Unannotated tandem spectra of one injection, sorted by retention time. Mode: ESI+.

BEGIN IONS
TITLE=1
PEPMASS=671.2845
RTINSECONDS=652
669.4887 37
669.3922 55
668.6748 32
668.6143 29
655.2483 33
653.2523 94
622.2209 48
621.2244 63
602.5078 30
595.2266 68
594.2305 55
593.2278 100
565.1931 27
536.4742 28
507.1884 30
494.1752 30
493.1809 29
430.9220 35
362.9254 40
311.2901 37
284.2628 24
265.9559 24
END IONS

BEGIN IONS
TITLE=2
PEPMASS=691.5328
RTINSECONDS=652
689.5171 13
688.7688 11
688.5409 11
675.2301 23
635.2222 13
633.2198 31
594.2745 13
593.2727 100
576.2688 16
575.2551 13
549.2818 24
548.2727 11
504.2398 16
503.2457 35
488.8686 14
420.2485 11
362.9328 15
301.2333 11
271.0877 12
265.9707 11
226.9534 22
159.8371 13
END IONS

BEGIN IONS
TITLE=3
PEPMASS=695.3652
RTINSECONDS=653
693.5816 9
693.5306 7
693.4760 14
693.2444 51
692.5153 7
661.2219 9
635.2358 7
634.2389 6
633.2283 14
595.3259 8
595.2750 20
594.2798 25
593.2753 100
576.2652 12
550.2867 16
549.2892 20
511.2030 7
504.2452 10
503.2442 19
491.2087 8
311.2914 7
226.9547 9
END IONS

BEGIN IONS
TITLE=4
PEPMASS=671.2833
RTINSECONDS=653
668.4135 17
667.4504 16
667.4012 25
656.2548 25
655.2489 36
654.2455 28
653.2522 72
640.4378 17
623.2234 19
622.2290 18
621.2275 24
595.2250 44
594.2354 32
593.2305 100
553.2068 21
549.2020 16
507.1917 17
505.3300 16
493.1706 33
265.9585 20
257.1022 26
226.9504 35
END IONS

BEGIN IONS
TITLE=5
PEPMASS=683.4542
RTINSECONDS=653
681.5718 37
681.5192 100
681.3860 35
679.5808 40
659.3565 34
603.5123 39
550.4230 40
447.9127 46
446.3725 35
441.3035 34
391.1614 34
378.8997 38
363.1679 34
310.3125 40
290.9090 34
274.2503 34
254.1398 47
243.9488 35
226.9391 48
164.1609 37
158.9584 90
133.0664 43
END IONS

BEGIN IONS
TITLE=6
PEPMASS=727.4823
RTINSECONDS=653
725.5156 39
686.4346 100
685.4326 84
679.9563 32
626.6375 40
589.8928 31
561.2615 39
511.2932 42
492.5453 30
482.2247 40
454.8725 39
441.3009 36
349.1963 30
312.9650 31
255.1465 40
252.9673 30
252.8787 32
251.1536 32
177.1160 33
164.9191 42
142.1799 39
135.0064 44
END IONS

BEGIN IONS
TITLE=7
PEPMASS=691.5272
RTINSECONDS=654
689.5096 11
689.3752 11
689.3267 15
688.2014 11
635.2191 17
633.2211 11
594.2810 43
593.2773 100
550.2917 15
549.2792 19
522.2642 14
503.2418 36
494.2708 12
492.2032 17
471.2187 11
420.8783 13
380.0550 11
362.9290 12
311.3033 12
284.8043 11
271.0771 12
226.9505 23
END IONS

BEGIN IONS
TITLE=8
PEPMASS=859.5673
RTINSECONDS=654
857.6650 9
857.5273 9
857.4316 9
855.6118 11
796.5417 9
728.8317 9
592.8018 11
494.5661 12
442.3046 19
441.3516 8
441.2959 100
440.5132 11
439.5067 39
438.5029 69
438.4595 9
430.9221 9
343.1424 9
226.9537 12
223.0853 9
216.9290 9
164.1024 8
158.9660 13
END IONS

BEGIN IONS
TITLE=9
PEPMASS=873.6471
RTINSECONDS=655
873.6537 11
871.6775 8
870.5865 9
702.8452 10
566.8894 14
494.5730 12
456.3141 34
455.3109 100
454.4896 13
442.3046 30
441.2959 59
439.5023 33
438.5024 74
430.9050 31
362.9466 10
362.9201 16
333.9805 8
330.1761 11
265.9592 21
259.0878 12
226.9505 22
135.0134 9
END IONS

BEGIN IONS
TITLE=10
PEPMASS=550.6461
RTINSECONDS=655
548.8463 44
546.3547 50
529.3058 59
513.9159 43
511.2935 47
502.4800 44
482.2551 48
481.2630 100
406.2578 40
365.1277 43
308.1534 45
296.3005 50
275.1642 44
244.2225 57
200.9504 41
199.0871 45
160.9436 50
155.0601 44
142.9387 47
122.0968 50
111.0845 42
108.0803 46
END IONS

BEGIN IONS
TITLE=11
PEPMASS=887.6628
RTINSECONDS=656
877.8148 8
841.7528 9
815.5176 16
719.8949 8
710.3843 9
707.4434 12
702.8984 9
663.3802 9
469.9492 9
456.3151 19
455.3143 100
439.5081 10
432.9696 9
430.9092 12
412.1155 9
378.8962 9
362.9319 10
351.0698 9
273.0293 9
226.9501 24
158.9930 12
129.9853 12
END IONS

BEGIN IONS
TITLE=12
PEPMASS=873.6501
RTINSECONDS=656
871.6330 11
738.5049 16
673.8876 27
605.9111 11
566.8909 15
456.3167 35
455.3117 83
455.2632 12
454.9536 11
442.3033 15
441.2975 87
440.5123 12
439.5040 44
438.5018 100
362.9221 25
312.8950 11
270.9877 14
265.9631 16
226.9527 19
221.0539 13
209.0455 18
132.9885 11
END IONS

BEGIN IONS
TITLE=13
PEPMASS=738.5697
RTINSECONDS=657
736.6512 46
729.4524 42
674.5756 48
635.2799 53
585.6281 42
518.4693 43
488.2179 44
485.3199 41
437.2037 46
430.9146 71
414.0732 46
400.9045 47
362.9277 47
327.2248 51
304.1454 47
272.9930 64
226.9843 61
226.9510 100
184.9828 46
163.1478 49
158.9628 43
150.1287 46
END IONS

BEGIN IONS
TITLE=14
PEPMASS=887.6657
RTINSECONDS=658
887.6671 12
815.5222 12
738.5624 8
580.4802 8
566.8796 8
509.2751 8
457.3087 13
456.3152 22
455.3121 100
442.8688 9
441.2997 8
438.5140 13
414.7659 8
409.3042 8
336.9295 9
315.1612 8
312.8351 8
226.9547 17
216.9214 8
215.1492 9
211.0558 9
158.9651 13
END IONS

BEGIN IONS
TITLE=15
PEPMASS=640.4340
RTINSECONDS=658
638.5018 100
638.3973 70
620.7483 52
569.3153 89
554.3028 52
479.2147 67
442.8604 54
438.2446 51
399.2644 53
391.9809 51
384.3039 56
369.0094 81
365.1050 53
342.1994 54
338.3813 59
333.9515 51
283.2613 54
243.1198 61
233.0268 57
226.9543 65
175.0032 51
122.0968 53
END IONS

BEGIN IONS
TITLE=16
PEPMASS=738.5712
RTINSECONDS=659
736.5196 39
736.4480 60
674.4102 35
657.2686 35
643.2417 38
614.2796 35
612.2195 35
605.3253 42
536.8878 41
511.2171 34
501.2318 35
456.1854 50
455.3131 40
430.9135 69
349.1966 34
305.1714 39
283.1880 39
277.2083 35
233.1726 36
226.9507 100
158.9606 35
135.0019 41
END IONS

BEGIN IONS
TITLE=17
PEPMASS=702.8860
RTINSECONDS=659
700.5665 11
700.5136 9
700.3913 17
699.3813 11
635.4286 12
634.8655 8
582.3577 10
569.3344 9
567.8904 9
567.4887 9
566.8896 13
537.9397 9
498.8962 14
455.3102 14
431.9145 9
430.9112 100
362.9265 18
358.2507 10
309.2094 12
291.1198 8
226.9488 65
158.9634 14
END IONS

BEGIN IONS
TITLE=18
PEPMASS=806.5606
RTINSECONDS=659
804.5650 10
791.5788 9
774.9973 9
740.5500 8
739.5524 25
738.5471 100
708.4599 9
667.3276 9
601.4487 8
556.4490 8
498.8942 9
492.3470 10
469.9135 9
401.9332 9
388.2819 10
362.9227 24
313.2858 9
265.9633 15
243.0484 10
226.9513 15
158.9678 14
135.0852 10
END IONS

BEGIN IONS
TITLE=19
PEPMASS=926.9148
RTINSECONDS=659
923.0114 18
922.0038 13
855.6253 10
854.6231 7
677.9828 12
642.8430 7
508.5926 14
498.9146 6
496.5762 16
495.5673 49
494.5639 100
494.5087 7
494.4778 6
438.5169 7
430.9149 8
336.9331 6
320.8609 6
281.9435 7
270.9159 6
265.9521 7
236.9837 8
226.9521 18
END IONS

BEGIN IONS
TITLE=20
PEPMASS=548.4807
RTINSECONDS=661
545.4032 76
545.3621 100
530.3828 41
516.4795 45
494.5665 50
483.2680 45
481.2615 90
464.5164 41
449.2369 41
415.9708 58
404.2430 40
399.2607 44
333.7226 39
309.1427 42
298.3632 46
293.2938 43
282.2846 41
270.3100 41
199.0929 71
191.1839 46
142.9333 45
115.9635 38
END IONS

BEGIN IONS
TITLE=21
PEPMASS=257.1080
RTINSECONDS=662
255.1882 79
255.1525 79
206.1922 71
189.0855 100
175.1297 87
END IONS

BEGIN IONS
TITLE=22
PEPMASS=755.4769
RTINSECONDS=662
753.3969 4
752.4019 9
714.3826 4
713.3856 19
712.3834 60
711.3794 100
710.3825 51
709.4641 3
709.3789 4
696.3593 3
695.3466 13
694.3432 4
693.3345 3
619.5195 3
487.3303 3
448.1577 3
430.9090 3
362.9297 5
331.1556 3
226.9513 8
226.9035 4
158.9609 3
END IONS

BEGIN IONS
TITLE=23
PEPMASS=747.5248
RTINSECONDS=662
745.8333 1
745.4614 1
744.8289 2
744.5916 1
712.3834 2
711.3797 23
711.2865 1
710.3835 40
710.2454 1
709.3796 100
695.3365 1
694.3533 3
693.3495 4
653.3168 2
521.2285 1
226.9540 3
203.0578 1
145.0588 1
129.9906 1
END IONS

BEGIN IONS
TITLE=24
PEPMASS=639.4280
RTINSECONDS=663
637.4319 54
637.3786 44
637.3168 31
591.3156 30
573.3402 26
570.3220 44
569.4601 28
569.3132 100
438.4908 29
438.0366 27
381.2087 27
374.8204 26
317.2259 27
308.2969 27
282.2746 26
245.0975 26
226.9510 43
201.0578 28
199.0283 32
163.1225 30
123.1062 30
97.0435 29
END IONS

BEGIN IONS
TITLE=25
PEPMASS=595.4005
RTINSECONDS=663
593.5426 100
593.3784 34
592.4173 21
587.4022 22
577.6514 18
562.3803 21
548.3480 21
526.2947 25
525.2892 28
456.8362 18
331.1681 24
325.2633 27
258.1333 23
254.2798 22
252.8764 22
245.2253 18
226.9531 56
212.2343 21
192.1372 18
185.8908 21
184.1097 21
144.0944 24
END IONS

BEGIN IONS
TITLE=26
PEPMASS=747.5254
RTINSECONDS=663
745.4880 1
744.8356 2
744.5728 2
713.8592 1
712.3788 3
711.3781 27
710.3833 49
709.3801 100
709.0590 2
708.1213 2
695.3514 2
694.3490 2
693.3423 6
521.2160 2
519.2934 7
470.2852 3
469.2741 9
335.2594 2
313.2085 2
226.9497 3
177.0523 1
132.9931 1
END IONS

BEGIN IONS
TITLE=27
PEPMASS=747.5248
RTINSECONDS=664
745.5606 1
744.5994 1
712.3813 3
711.3784 26
710.3809 27
709.3798 100
695.3746 1
695.3420 2
694.3510 1
693.3510 3
682.0547 1
653.3126 2
521.3011 1
520.2997 2
519.2903 6
472.9221 2
470.2785 5
469.2777 15
357.2342 1
335.2509 1
285.2433 2
226.9519 1
END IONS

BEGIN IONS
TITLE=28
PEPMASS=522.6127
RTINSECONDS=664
520.8099 47
520.6873 49
520.5797 93
519.8314 48
490.8111 55
455.3125 97
441.2987 49
385.2328 50
383.3094 58
374.7699 65
366.2503 54
330.7332 46
318.8743 56
298.2667 47
280.2716 50
256.2701 48
218.9195 55
211.0007 58
186.8905 47
153.0494 100
151.8110 58
113.9236 47
END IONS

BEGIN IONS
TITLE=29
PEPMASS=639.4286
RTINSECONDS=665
637.9222 34
637.3845 52
637.3636 48
635.3512 34
604.4146 43
583.5491 47
573.8448 37
570.3127 52
569.4517 100
569.3127 57
518.2243 34
483.2218 34
470.3591 40
420.3860 33
362.9253 49
311.2965 64
283.2507 54
227.9507 35
226.9495 45
223.1030 36
200.9560 37
159.1133 37
END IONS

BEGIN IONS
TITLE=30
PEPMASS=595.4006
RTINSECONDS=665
593.5386 100
593.4300 26
593.2523 28
588.8204 26
554.3990 24
538.5812 58
526.2921 30
525.2851 70
519.9247 24
512.2974 24
474.2777 26
326.2820 31
309.0273 27
282.3133 48
255.1784 25
226.9512 47
193.1701 30
176.1394 24
171.0608 25
166.1432 47
127.1464 28
116.0577 29
END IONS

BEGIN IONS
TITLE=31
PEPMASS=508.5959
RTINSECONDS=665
505.7821 69
491.4462 55
491.3712 55
465.1467 74
447.8960 53
441.2998 95
437.2256 100
430.4427 55
423.1981 58
363.8016 66
316.0817 65
303.8399 58
282.3177 61
262.1141 73
256.2998 78
252.2620 61
243.1200 57
232.1283 53
215.0791 58
195.1001 60
184.0771 62
143.1188 56
END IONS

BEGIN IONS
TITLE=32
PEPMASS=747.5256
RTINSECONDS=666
745.4128 3
744.6393 2
712.3814 2
711.3804 23
710.3840 35
709.3804 100
694.3464 2
693.3564 3
521.2986 2
520.2960 6
519.2900 15
471.2760 3
470.2781 12
469.2747 38
335.2557 3
313.2451 2
286.2427 2
285.2427 5
243.0818 2
211.2040 3
203.0519 2
185.0422 2
END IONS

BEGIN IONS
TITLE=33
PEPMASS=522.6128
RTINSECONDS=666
520.5715 59
519.8112 41
496.4620 41
486.2758 46
480.5103 42
475.3748 42
456.3207 40
455.3126 100
330.8381 69
320.8977 42
320.8634 43
298.3423 42
296.7459 52
283.1777 40
282.3076 44
271.3197 62
270.3150 69
213.0699 40
184.2121 42
184.0875 41
177.1183 41
173.0812 49
END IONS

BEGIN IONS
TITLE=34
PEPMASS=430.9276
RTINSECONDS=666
429.3856 10
429.3163 20
429.2392 10
428.9121 8
428.2776 9
427.7959 9
415.8485 8
363.1566 7
362.9267 7
361.1531 8
359.2494 8
293.1810 8
227.9597 7
226.9523 100
226.8493 8
204.1680 9
184.8890 9
164.9191 9
159.0656 9
158.9619 11
149.0217 13
90.9792 8
END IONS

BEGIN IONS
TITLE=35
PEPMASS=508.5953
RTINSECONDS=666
506.5625 52
505.3948 64
505.3052 53
470.3523 56
469.3195 87
466.3234 62
465.7863 52
441.2815 55
437.2330 57
433.7480 56
421.2229 59
411.1945 56
347.2985 59
339.1137 54
306.9038 89
283.1074 52
282.3143 60
265.2650 52
256.2646 100
255.2929 52
254.2922 69
147.1152 55
END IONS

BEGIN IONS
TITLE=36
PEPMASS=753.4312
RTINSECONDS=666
751.5173 7
751.4785 8
751.4289 5
750.5118 12
750.3951 4
749.5095 14
713.3844 10
712.3828 56
711.3783 87
710.3802 63
709.3815 100
695.3467 5
694.3510 6
693.3500 16
683.4515 4
655.3137 4
653.3232 8
520.2937 4
487.1790 4
469.2853 5
331.1474 5
226.9521 8
END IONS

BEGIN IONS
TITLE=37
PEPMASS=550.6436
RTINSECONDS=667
547.3364 75
547.2992 68
532.4810 62
531.4811 95
512.4504 68
511.4508 56
492.5528 85
483.2675 61
482.2654 76
481.2607 92
465.2453 84
345.2432 61
298.3448 100
274.1383 61
243.2127 54
199.0926 63
191.1864 56
155.0650 70
142.9451 58
141.0880 53
137.1283 57
117.9586 53
END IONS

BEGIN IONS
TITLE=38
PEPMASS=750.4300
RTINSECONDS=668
748.8470 2
748.7879 2
748.5035 15
747.5024 22
746.8430 5
713.3888 5
712.4805 2
712.3795 29
711.3791 67
710.3837 49
709.3796 100
702.8873 2
695.3486 2
694.3521 3
693.3497 4
655.3082 3
510.9379 2
469.2728 4
430.9072 2
407.0122 2
315.0705 2
226.9503 4
END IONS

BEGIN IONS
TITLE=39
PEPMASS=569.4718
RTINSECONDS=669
567.4979 42
566.8295 34
566.5880 40
554.3896 36
532.8647 42
522.0961 43
515.2520 35
510.5376 36
483.2221 37
478.5434 36
405.1673 44
362.9253 100
300.9812 57
294.9351 94
254.2859 36
248.2416 36
226.9519 79
183.2113 45
158.9638 56
155.0675 43
137.1120 43
124.0884 40
END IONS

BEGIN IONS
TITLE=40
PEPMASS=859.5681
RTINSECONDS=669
857.5352 40
856.5878 70
826.9209 38
794.5286 46
793.5239 53
651.8659 37
624.8653 37
605.9078 38
585.8301 41
495.5726 37
494.5507 53
489.5245 38
442.2968 54
441.2963 60
440.5221 65
438.5043 100
437.3366 41
430.9111 52
379.9145 40
294.0779 37
226.9540 80
159.0054 53
END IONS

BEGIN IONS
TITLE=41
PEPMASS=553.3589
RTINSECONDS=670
553.3671 5
551.6334 16
551.4875 7
551.3533 28
550.6294 10
550.4728 7
499.2826 7
498.2819 34
497.7356 4
497.2784 100
492.5477 6
467.1576 4
441.2150 10
427.3145 4
327.1166 4
296.2936 5
282.3153 4
255.2357 4
226.9512 4
226.2562 5
215.0557 5
171.0658 5
END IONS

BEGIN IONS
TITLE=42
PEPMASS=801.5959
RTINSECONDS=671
799.5442 61
798.5289 42
779.0022 40
778.6357 39
778.0249 42
594.2659 37
569.4434 39
566.8825 54
538.8676 43
498.8989 47
471.3394 38
446.2928 40
438.4885 45
431.9098 50
385.2289 37
275.1245 46
271.8891 46
262.1432 40
226.9520 100
216.9312 44
209.0395 39
158.9650 38
END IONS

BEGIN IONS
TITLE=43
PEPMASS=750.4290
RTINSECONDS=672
748.8513 4
747.8514 4
747.5023 6
746.8464 6
713.3921 4
712.4736 3
712.3784 23
711.3815 43
710.3803 31
709.4990 3
709.3806 100
709.0760 3
696.3638 3
695.3757 6
695.3438 3
693.3446 5
683.4438 4
655.3256 3
653.3205 6
392.9308 3
329.9265 3
226.9487 7
END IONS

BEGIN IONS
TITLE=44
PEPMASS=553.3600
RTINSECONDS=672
551.8427 15
551.6317 42
551.4916 9
551.3553 100
551.2228 9
550.6256 64
550.4852 10
550.3463 9
549.8395 9
504.2524 9
498.2824 21
497.2769 38
407.2209 10
398.1197 11
385.1585 10
337.2983 9
319.1425 9
295.1915 11
256.2604 9
254.2777 10
216.9208 14
188.0622 9
END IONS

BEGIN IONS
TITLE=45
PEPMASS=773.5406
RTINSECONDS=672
771.5638 11
771.4854 100
733.2354 10
705.4537 10
636.4316 14
566.8882 17
559.2454 9
521.3081 10
498.8998 16
496.2928 12
494.2871 10
469.9447 10
430.9096 17
362.9306 19
309.2372 10
294.9412 9
273.1934 10
226.9508 69
199.0898 9
158.9627 17
134.1176 10
122.0971 25
END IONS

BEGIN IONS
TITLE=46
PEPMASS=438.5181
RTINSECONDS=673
436.4140 95
435.2947 100
435.2449 56
408.7679 55
406.2175 58
396.9802 54
382.4053 59
372.9721 62
370.3325 63
349.1809 60
336.2569 58
254.8856 54
253.1189 54
248.8059 58
246.1697 62
243.2899 74
237.1517 55
215.2509 68
215.0903 63
214.2514 87
186.1237 67
155.0598 65
END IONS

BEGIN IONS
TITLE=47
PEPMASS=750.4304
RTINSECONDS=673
748.4916 8
747.8481 9
747.5005 5
746.8511 10
746.3989 6
713.3665 5
712.3838 23
711.3796 63
710.3818 49
709.3773 100
695.3441 10
694.3704 4
693.3444 8
653.3077 6
614.8998 4
551.3704 4
515.9109 4
496.9535 5
438.5096 5
285.2473 4
226.9561 7
148.0022 4
END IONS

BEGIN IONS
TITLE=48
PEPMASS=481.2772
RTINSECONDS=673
479.4076 54
479.2829 33
478.1769 27
446.2751 21
442.9599 24
442.3019 26
441.2951 100
436.4914 21
349.1734 20
331.1852 23
257.2709 20
256.2652 26
248.0437 20
242.2883 21
237.0996 21
227.2147 23
226.9570 20
215.0495 23
209.0363 20
204.9247 26
134.0966 21
127.1485 27
END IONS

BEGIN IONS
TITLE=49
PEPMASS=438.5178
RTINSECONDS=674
436.5283 100
435.9214 87
435.2444 96
406.2156 85
373.1754 91
371.1653 70
350.3790 69
321.8719 91
320.8683 78
313.0874 91
303.9847 69
301.2083 83
265.9778 98
249.0254 78
243.2927 74
242.2539 91
215.2534 80
214.2522 100
211.2314 72
206.9122 91
200.1127 74
120.9862 72
END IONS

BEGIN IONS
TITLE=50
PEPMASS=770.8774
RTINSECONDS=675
767.5272 34
735.4553 27
707.3348 26
702.8660 26
636.4286 34
634.8784 77
566.8884 37
519.3088 29
498.9006 54
469.9261 23
455.3383 27
431.9126 39
430.9907 23
430.9115 72
362.9241 100
294.9355 52
226.9504 100
203.0570 31
175.1422 32
158.9655 28
133.0857 27
108.9424 22
END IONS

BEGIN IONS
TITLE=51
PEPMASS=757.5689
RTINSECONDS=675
755.4622 83
741.8626 35
713.3842 42
712.3815 57
598.5302 36
556.8578 35
488.8848 42
461.3587 35
460.4230 42
456.9109 35
447.9042 46
420.8868 54
404.3093 35
302.2246 42
300.2005 45
284.2899 34
227.2144 37
226.9531 100
181.9496 46
157.0884 50
131.0694 38
109.0858 48
END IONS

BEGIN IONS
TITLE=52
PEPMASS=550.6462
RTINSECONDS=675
548.4639 100
547.3302 48
533.4835 40
508.5370 49
507.8281 35
506.5686 34
503.2448 56
493.5648 43
492.5465 33
484.3716 40
482.2685 33
481.2620 85
435.2444 78
383.3395 34
362.9318 40
301.0045 33
272.1378 40
233.2219 37
196.0681 46
187.1077 33
156.0748 38
108.0800 38
END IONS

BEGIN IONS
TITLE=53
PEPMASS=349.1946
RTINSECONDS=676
347.2506 100
347.2122 47
347.1688 82
346.1783 71
332.2577 73
329.2138 68
162.9032 85
130.0032 74
116.1131 87
END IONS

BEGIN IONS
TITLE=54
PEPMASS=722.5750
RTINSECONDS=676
719.8137 100
719.5069 59
718.8041 36
718.5945 49
685.4440 46
661.5847 32
658.4979 42
651.4016 46
608.7505 40
608.4511 31
460.2308 37
447.9041 34
420.8990 60
312.3096 45
311.9334 31
293.2039 33
289.1052 34
276.1711 39
226.9456 79
218.1098 34
144.0819 44
99.0888 36
END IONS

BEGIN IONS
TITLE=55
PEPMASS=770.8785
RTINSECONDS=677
767.6222 15
702.8561 21
702.4072 15
637.4352 18
636.4167 38
634.8773 32
567.8994 22
566.8918 30
519.3000 17
498.8972 43
442.4152 15
431.9187 17
430.9143 41
362.9261 49
347.2012 15
297.0916 14
294.9412 15
226.9499 100
158.9632 43
142.9376 15
122.0956 17
107.9704 18
END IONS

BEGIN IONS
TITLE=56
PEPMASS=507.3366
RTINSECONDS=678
505.3311 63
504.8413 57
504.5328 54
490.4511 45
475.8036 58
470.3294 97
469.3320 83
441.2955 42
437.2331 100
421.2251 44
406.2165 45
393.2691 55
310.0980 51
306.8891 41
302.1659 44
296.1524 49
286.9302 45
262.2554 45
254.1360 48
232.1276 49
204.8932 52
150.0843 42
END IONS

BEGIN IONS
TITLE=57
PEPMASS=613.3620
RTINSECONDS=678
611.4348 30
611.3599 27
611.1838 45
610.6526 26
610.5297 31
610.4039 28
582.9755 24
577.1327 35
550.4778 36
439.2270 25
357.0662 34
356.0724 52
355.0665 100
299.0591 75
296.1318 28
286.0123 49
285.0081 54
282.0447 25
270.9734 35
267.9994 29
239.0997 24
221.0845 62
END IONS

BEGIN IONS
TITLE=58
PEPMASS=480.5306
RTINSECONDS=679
477.3026 29
477.2678 27
441.2977 100
437.2318 24
417.3020 24
414.2787 22
413.2747 25
406.3693 31
369.3756 26
340.3603 22
326.3534 27
322.7465 23
320.8722 31
270.8625 26
257.2646 50
256.2650 38
247.2075 28
201.1165 27
200.2059 33
160.0785 26
158.9650 23
122.0614 27
END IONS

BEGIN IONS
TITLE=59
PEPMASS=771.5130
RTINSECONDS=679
769.5625 17
758.1456 18
692.2891 16
651.4736 18
637.4297 21
636.4130 30
634.8799 24
603.3571 17
566.8812 69
556.8656 16
523.6060 17
512.7335 20
498.8987 38
494.5828 22
430.9146 77
362.9247 50
347.2201 17
265.9656 25
226.9512 100
217.1031 16
158.9639 32
142.9400 16
END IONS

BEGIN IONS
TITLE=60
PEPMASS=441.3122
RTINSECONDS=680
439.5060 58
439.2581 14
439.2251 20
439.1525 8
438.5053 100
438.3594 7
438.2395 28
416.3956 9
393.3323 7
373.9795 7
373.1833 9
373.1025 8
371.1674 7
360.2224 8
316.1516 7
315.1157 9
312.7249 7
295.1840 7
214.2533 7
174.1244 8
171.0081 6
109.1025 8
END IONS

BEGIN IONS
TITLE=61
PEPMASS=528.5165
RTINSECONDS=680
526.2956 14
525.2900 77
512.4852 17
511.4906 29
510.4858 100
492.4826 16
485.3447 10
481.5131 35
480.5175 31
472.6699 10
363.3529 10
285.3004 17
284.2957 30
284.2631 9
276.1514 12
266.2878 51
253.8760 13
243.9327 10
242.2835 13
226.9507 31
175.1528 10
133.0959 10
END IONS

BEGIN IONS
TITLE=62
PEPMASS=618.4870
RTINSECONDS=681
616.5756 16
616.4292 9
616.3511 10
615.4434 14
615.3935 14
615.3455 19
581.8421 9
553.4860 9
553.3298 11
552.4975 10
551.4830 35
550.4769 100
491.2244 9
451.1566 12
362.9319 9
354.3877 11
271.1604 9
246.1321 11
244.1596 12
243.9420 9
173.0807 10
156.9887 12
END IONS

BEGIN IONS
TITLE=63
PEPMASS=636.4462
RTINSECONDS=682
634.4626 21
634.3958 32
633.4179 17
628.4192 21
573.8427 18
569.3165 25
507.1867 14
498.8987 22
442.5362 15
438.2231 40
430.9173 57
397.2200 24
363.1591 15
362.9241 70
335.2571 14
311.6768 14
226.9507 88
217.1057 14
173.1068 14
171.0652 16
158.9644 100
127.0338 26
END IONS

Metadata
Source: Cyanobacteria
MS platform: maXis
Preparation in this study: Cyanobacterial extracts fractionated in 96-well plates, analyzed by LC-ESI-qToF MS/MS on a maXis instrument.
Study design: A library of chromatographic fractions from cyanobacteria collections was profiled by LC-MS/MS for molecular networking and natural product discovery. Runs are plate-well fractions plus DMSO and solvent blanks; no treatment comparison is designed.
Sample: method: LC-ESI-qToF MS/MS, maXis
Dataset: Cyanobacteria
